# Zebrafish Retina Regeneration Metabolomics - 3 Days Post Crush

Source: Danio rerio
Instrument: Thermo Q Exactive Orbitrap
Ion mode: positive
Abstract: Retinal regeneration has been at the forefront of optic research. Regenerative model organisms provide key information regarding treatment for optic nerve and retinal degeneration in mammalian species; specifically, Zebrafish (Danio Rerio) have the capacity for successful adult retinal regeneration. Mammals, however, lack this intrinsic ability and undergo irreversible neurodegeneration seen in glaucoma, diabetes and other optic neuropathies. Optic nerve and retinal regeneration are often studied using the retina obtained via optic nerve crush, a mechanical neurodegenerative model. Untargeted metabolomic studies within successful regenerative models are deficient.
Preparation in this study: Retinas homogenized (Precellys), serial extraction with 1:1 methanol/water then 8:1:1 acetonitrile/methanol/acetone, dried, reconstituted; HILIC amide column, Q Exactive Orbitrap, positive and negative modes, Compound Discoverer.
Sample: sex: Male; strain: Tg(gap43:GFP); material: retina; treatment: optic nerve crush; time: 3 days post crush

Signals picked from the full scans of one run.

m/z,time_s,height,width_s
301.004,275,7.6e5,9
363.237,275,7.5e5,4
200.988,275,6.7e5,10
362.986,275,6.2e5,4
236.150,275,5.5e5,4
341.997,275,5.3e5,8
117.057,275,2.6e5,4
403.929,275,2.5e5,4
270.315,275,1.9e5,71
288.949,275,1.6e5,7
260.955,275,1.4e5,6
153.001,275,1.3e5,5
151.006,276,1.0e6,9
265.196,276,8.5e5,4
159.113,276,7.6e5,7
223.027,276,4.9e5,8
176.961,276,3.6e5,5
174.972,276,2.2e5,8
269.976,276,1.7e5,4
292.150,276,1.6e5,4
162.022,276,1.5e5,4
115.958,276,1.5e5,6
184.073,277,2.2e6,15
79.022,277,2.0e6,10
485.358,277,1.1e6,5
210.060,277,1.0e6,7
130.159,277,9.5e5,41
255.091,277,9.4e5,6
80.948,277,8.7e5,6
157.097,277,6.8e5,8
100.076,277,6.7e5,10
196.064,277,5.6e5,7
244.154,277,5.3e5,10
362.759,277,5.2e5,5
120.066,277,5.2e5,34
434.032,277,4.6e5,4
498.321,277,4.5e5,4
97.074,277,4.4e5,4
295.165,277,3.4e5,7
179.067,277,3.1e5,8
263.139,277,3.0e5,8
220.025,277,2.9e5,6
138.052,277,2.8e5,4
148.060,277,2.8e5,5
399.592,277,2.8e5,5
138.906,277,2.4e5,4
262.140,277,1.8e5,5
338.341,277,1.8e5,17
178.035,277,1.4e5,7
127.073,277,1.3e5,7
196.865,277,1.3e5,8
227.079,278,1.7e6,4
256.850,278,1.4e6,5
384.581,278,6.8e5,3
260.075,278,6.5e5,4
279.137,278,5.0e5,13
132.077,278,3.1e5,45
242.007,278,3.1e5,6
168.088,278,2.3e5,7
134.118,278,2.0e5,6
113.059,278,1.8e5,13
297.082,278,1.5e5,12
152.128,278,1.4e5,8
78.034,278,1.3e5,7
188.068,279,8.9e5,8
263.684,279,6.7e5,3
211.996,279,6.1e5,5
106.087,279,5.3e5,6
193.085,279,4.8e5,8
139.052,279,4.1e5,7
406.785,279,4.0e5,5
232.044,279,4.0e5,12
172.136,279,3.3e5,7
215.067,279,2.5e5,8
162.058,279,1.6e5,16
111.091,279,1.3e5,15
351.243,280,2.5e6,4
526.361,280,1.1e6,4
445.970,280,9.1e5,4
262.177,280,5.8e5,5
334.478,280,5.1e5,4
196.108,280,4.3e5,6
111.117,280,2.4e5,36
107.049,280,1.8e5,10
307.044,280,1.7e5,9
153.091,280,1.7e5,47
276.261,280,1.5e5,19
136.062,280,1.4e5,21
210.062,281,1.2e6,7
250.084,281,1.2e6,6
97.075,281,1.0e6,8
409.151,281,6.9e5,8
108.071,281,5.9e5,8
136.066,281,4.9e5,7
202.033,281,4.6e5,9
210.050,281,4.1e5,10
405.273,281,3.0e5,5
142.948,281,2.9e5,10
264.170,281,2.9e5,5
146.165,281,2.7e5,10
343.205,281,2.7e5,6
151.098,281,2.5e5,4
291.070,281,2.5e5,10
332.110,281,2.4e5,4
262.050,281,2.2e5,6
278.269,281,2.0e5,12
235.137,281,1.7e5,18
120.083,281,1.6e5,5
165.112,281,1.6e5,19
135.080,281,1.5e5,23
596.214,281,1.4e5,8
105.034,281,1.4e5,17
113.070,282,2.9e6,8
173.103,282,2.8e6,8
149.060,282,1.9e6,10
173.113,282,1.2e6,8
170.100,282,1.1e6,8
263.106,282,9.7e5,15
103.055,282,9.3e5,7
83.059,282,7.6e5,8
126.105,282,6.7e5,7
128.120,282,5.6e5,6
124.094,282,5.5e5,7
82.056,282,3.4e5,7
136.087,282,2.7e5,9
91.055,282,2.5e5,10
74.024,282,2.4e5,14
123.082,282,2.2e5,9
454.075,282,2.1e5,8
110.072,282,2.1e5,15
177.055,282,2.1e5,39
111.056,282,2.0e5,12
213.133,282,1.9e5,7
163.039,282,1.9e5,19
81.052,282,1.8e5,7
77.039,282,1.7e5,7
87.725,282,1.7e5,8
91.866,282,1.4e5,6
546.231,282,1.3e5,6
126.099,283,2.1e6,6
170.092,283,1.8e6,4
131.049,283,7.6e5,9
154.076,283,6.5e5,8
196.106,283,5.7e5,8
552.251,283,5.7e5,7
154.096,283,5.4e5,7
85.075,283,4.7e5,7
110.082,283,3.6e5,9
126.106,283,3.1e5,7
126.116,283,2.9e5,7
150.027,283,1.8e5,43
323.155,283,1.7e5,7
172.112,284,1.1e6,8
173.081,284,5.4e5,67
172.046,284,2.7e5,9
304.248,284,1.9e5,32
116.017,284,1.8e5,41
403.132,284,1.7e5,8
85.029,284,1.3e5,9
122.071,285,1.2e6,3
174.039,285,8.3e5,9
263.142,285,5.8e5,5
113.048,285,5.3e5,7
145.108,285,5.3e5,8
216.098,285,4.0e5,8
245.090,285,3.5e5,6
304.212,285,3.1e5,6
381.152,285,2.5e5,10
149.977,285,1.9e5,54
284.294,285,1.8e5,28
287.150,285,1.5e5,4
115.076,285,1.5e5,26
322.295,285,1.3e5,27
115.070,285,1.3e5,43
250.093,286,2.9e6,8
231.170,286,2.8e6,6
282.048,286,2.5e6,5
170.063,286,9.6e5,5
351.131,286,6.2e5,4
253.152,286,4.5e5,5
358.207,286,2.9e5,7
302.146,286,2.8e5,6
393.178,286,2.7e5,5
181.145,286,2.2e5,4
459.155,286,2.1e5,5
417.124,286,2.0e5,4
288.130,286,1.7e5,7
288.289,286,1.6e5,38
160.097,286,1.5e5,10
180.069,286,1.5e5,6
152.128,286,1.4e5,24
143.118,287,1.7e6,7
509.160,287,1.6e6,5
222.079,287,1.4e6,7
293.143,287,1.1e6,5
126.092,287,8.9e5,6
314.181,287,5.5e5,8
267.137,287,4.0e5,6
295.165,287,3.1e5,6
130.050,287,3.0e5,9
